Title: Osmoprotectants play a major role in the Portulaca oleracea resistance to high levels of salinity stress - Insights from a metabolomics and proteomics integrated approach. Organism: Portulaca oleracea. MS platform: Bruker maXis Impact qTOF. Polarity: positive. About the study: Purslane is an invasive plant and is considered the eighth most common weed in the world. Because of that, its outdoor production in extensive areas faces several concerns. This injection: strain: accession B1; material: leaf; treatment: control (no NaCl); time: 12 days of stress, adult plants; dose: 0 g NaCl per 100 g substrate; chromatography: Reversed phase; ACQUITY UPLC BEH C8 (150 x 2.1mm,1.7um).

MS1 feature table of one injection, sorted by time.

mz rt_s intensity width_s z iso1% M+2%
723.286 61 9.3e2 2 - - -
327.083 61 7.7e2 2 - - -
321.115 61 1.9e3 4 - - -
423.112 61 1.8e3 3 - - -
291.104 61 1.7e3 4 - - -
389.135 61 1.6e3 5 - - -
399.092 61 1.4e3 4 - - -
455.191 61 1.3e3 3 - - -
388.162 61 1.3e3 2 - - -
435.074 61 1.3e3 3 - - -
374.144 61 1.2e3 4 - - -
339.027 61 1.1e3 2 - - -
405.157 61 1.1e3 2 - - -
465.165 61 1.0e3 3 - - -
361.138 62 1.8e3 3 - - -
347.131 62 1.6e3 4 - - -
323.076 62 1.5e3 3 - - -
401.113 62 1.2e3 2 - - -
538.219 62 1.1e3 6 - - -
315.104 62 1.0e3 2 - - -
545.325 62 1.0e3 3 - - -
371.227 62 1.0e3 14 - - -
323.916 62 9.9e2 5 - - -
707.289 62 8.4e2 4 - - -
524.202 62 1.8e3 4 - - -
320.186 62 1.5e3 4 - - -
441.245 62 1.2e3 5 - - -
471.218 62 1.2e3 4 - - -
457.145 62 1.2e3 2 - - -
531.349 62 1.1e3 4 - - -
369.153 62 1.1e3 3 - - -
324.108 62 1.0e3 5 - - -
859.746 62 8.9e2 4 - - -
681.345 62 8.2e2 2 - - -
329.117 62 7.8e2 2 - - -
1152.319 62 7.8e2 4 - - -
324.217 63 1.6e3 4 - - -
859.498 63 1.6e3 5 - - -
387.200 63 1.2e3 5 - - -
331.130 63 1.1e3 8 - - -
529.333 63 9.8e2 5 - - -
299.258 63 8.4e2 6 - - -
373.139 63 1.7e3 5 - - -
378.169 63 1.6e3 3 - - -
527.318 63 1.5e3 4 - - -
432.279 63 1.2e3 4 - - -
395.204 63 1.0e3 5 - - -
505.853 63 1.0e3 15 - - -
439.230 63 9.9e2 4 - - -
711.356 63 9.1e2 2 - - -
285.130 63 8.2e2 3 - - -
307.262 63 7.9e2 4 - - -
393.188 64 1.7e3 3 - - -
305.193 64 1.4e3 3 - - -
384.175 64 1.2e3 3 - - -
294.205 64 1.1e3 3 - - -
363.153 64 8.9e2 4 - - -
331.173 64 9.0e2 3 - - -
809.577 65 8.9e2 12 2 82 -
308.899 65 8.5e2 6 - - -
310.202 65 9.0e2 15 - - -
295.154 66 8.0e2 2 - - -
438.380 66 1.2e3 7 - - -
339.345 66 1.2e3 12 - - -
681.495 66 9.0e2 9 - - -
486.306 67 1.0e3 11 - - -
372.889 67 8.8e2 10 - - -
436.277 67 7.8e2 7 - - -
309.168 67 9.9e2 3 - - -
311.186 68 7.8e2 3 - - -
461.363 68 8.9e2 14 - - -
306.894 69 9.1e2 9 - - -
291.194 69 1.5e3 7 - - -
431.242 70 9.4e2 13 - - -
335.165 70 9.3e2 3 - - -
357.147 70 1.4e3 5 - - -
415.212 70 1.1e3 4 - - -
925.475 71 1.5e3 3 1 43 -
317.285 71 1.1e3 3 - - -
934.536 71 1.9e3 5 1 49 -
1082.904 71 1.5e3 6 3 123 -
920.521 71 1.5e3 4 - - -
699.355 71 1.0e3 2 - - -
587.358 71 9.5e2 9 - - -
909.482 72 1.6e3 4 - - -
904.525 72 1.6e3 4 1 53 -
838.599 72 8.9e2 10 - - -
526.433 72 8.0e2 2 - - -
939.491 72 1.2e3 3 - - -
438.378 72 9.4e2 17 - - -
1076.898 73 1.4e3 5 3 161 -
907.464 73 1.1e3 4 - - -
1082.569 73 1.1e3 6 1 92 -
319.302 73 1.7e3 4 - - -
340.281 73 1.4e3 3 - - -
349.181 73 1.1e3 3 - - -
347.126 73 9.8e2 2 - - -
926.164 73 8.7e2 6 - - -
902.509 73 8.2e2 2 - - -
424.364 74 1.3e3 3 - - -
371.162 74 1.1e3 3 - - -
549.405 74 8.8e2 8 - - -
299.162 74 8.8e2 3 - - -
378.900 74 8.2e2 4 - - -
671.371 74 8.0e2 2 - - -
1276.711 74 9.8e2 6 - - -
1276.376 74 9.6e2 6 - - -
327.077 74 8.2e2 7 - - -
433.332 74 8.0e2 9 - - -
343.295 75 8.3e2 6 - - -
758.882 75 1.2e3 4 - - -
779.399 76 1.8e3 4 - - -
468.389 76 1.1e3 14 - - -
700.843 76 7.8e2 7 - - -
619.434 76 1.8e3 5 1 55 -
618.427 76 1.3e3 10 - - -
532.347 76 1.1e3 3 - - -
512.416 76 9.6e2 7 - - -
397.272 76 9.5e2 5 - - -
294.209 76 9.1e2 7 - - -
347.219 77 1.2e3 5 - - -
556.442 77 8.8e2 3 - - -
313.273 77 8.2e2 4 - - -
1023.067 77 1.3e3 5 2 72 -
1018.810 77 1.2e3 4 - - -
354.274 77 1.2e3 3 - - -
1023.321 77 1.1e3 6 - - -
359.315 77 1.1e3 5 - - -
377.326 77 8.8e2 4 - - -
781.058 78 1.3e3 15 - - -
1018.561 78 1.1e3 5 2 110 -
325.236 78 7.9e2 4 - - -
518.324 78 1.5e3 4 - - -
330.176 78 1.2e3 12 - - -
1363.757 78 1.0e3 6 3 144 -
815.250 78 9.8e2 3 - - -
1369.097 78 8.4e2 5 3 156 -
1022.817 79 1.3e3 6 - - -
424.896 79 9.8e2 19 - - -
765.433 79 1.5e3 8 - - -
309.239 79 1.5e3 3 - - -
695.390 79 1.3e3 3 - - -
295.226 79 1.3e3 9 - - -
345.137 79 9.4e2 6 - - -
539.316 80 1.2e3 7 - - -
674.461 80 1.1e3 4 - - -
867.619 80 9.2e2 3 - - -
302.146 80 8.2e2 2 - - -
749.440 80 1.6e3 8 1 61 -
1039.581 80 1.2e3 8 2 80 -
615.405 80 8.8e2 17 - - -
774.495 81 1.4e3 8 - - -
779.451 81 1.4e3 7 1 66 -
363.312 81 8.4e2 6 - - -
431.251 81 1.1e3 6 - - -
759.219 81 8.3e2 4 - - -
300.895 81 8.1e2 5 - - -
797.580 81 8.1e2 5 - - -
728.453 81 7.8e2 2 - - -
457.261 82 1.8e3 62 - - -
403.232 82 8.0e2 3 - - -
383.258 82 7.8e2 5 - - -
353.269 82 9.9e2 4 - - -
954.682 82 9.7e2 5 - - -
489.806 83 1.5e3 5 - - -
1039.834 83 9.4e2 6 - - -
315.156 83 1.3e3 39 - - -
868.122 84 1.0e3 4 - - -
359.316 84 9.0e2 4 - - -
331.217 84 1.7e3 4 - - -
520.339 84 1.3e3 9 - - -
984.205 84 8.7e2 10 - - -
492.838 84 7.8e2 5 - - -
717.418 85 1.9e3 4 1 61 -
712.463 85 1.5e3 4 - - -
763.460 85 1.4e3 3 1 48 -
470.332 85 1.2e3 59 - - -
371.229 85 9.9e2 41 - - -
778.232 85 8.0e2 13 - - -
986.604 85 1.7e3 4 - - -
624.410 85 1.4e3 9 - - -
747.411 86 1.3e3 4 - - -
640.384 86 1.3e3 10 - - -
310.202 86 1.2e3 27 - - -
722.514 86 1.1e3 4 - - -
814.523 86 9.7e2 4 - - -
758.503 86 8.7e2 2 - - -
983.703 86 8.7e2 19 - - -
991.560 86 1.2e3 4 1 50 -
727.480 86 1.1e3 5 - - -
840.546 86 1.0e3 4 - - -
633.413 86 9.6e2 17 - - -
512.416 86 9.4e2 9 - - -
397.271 86 8.0e2 4 - - -
353.266 87 1.0e3 6 - - -
987.609 87 8.9e2 4 - - -
496.340 87 1.4e3 5 1 52 -
618.430 87 9.9e2 5 - - -
743.435 88 1.8e3 5 1 51 -
522.355 88 1.4e3 7 - - -
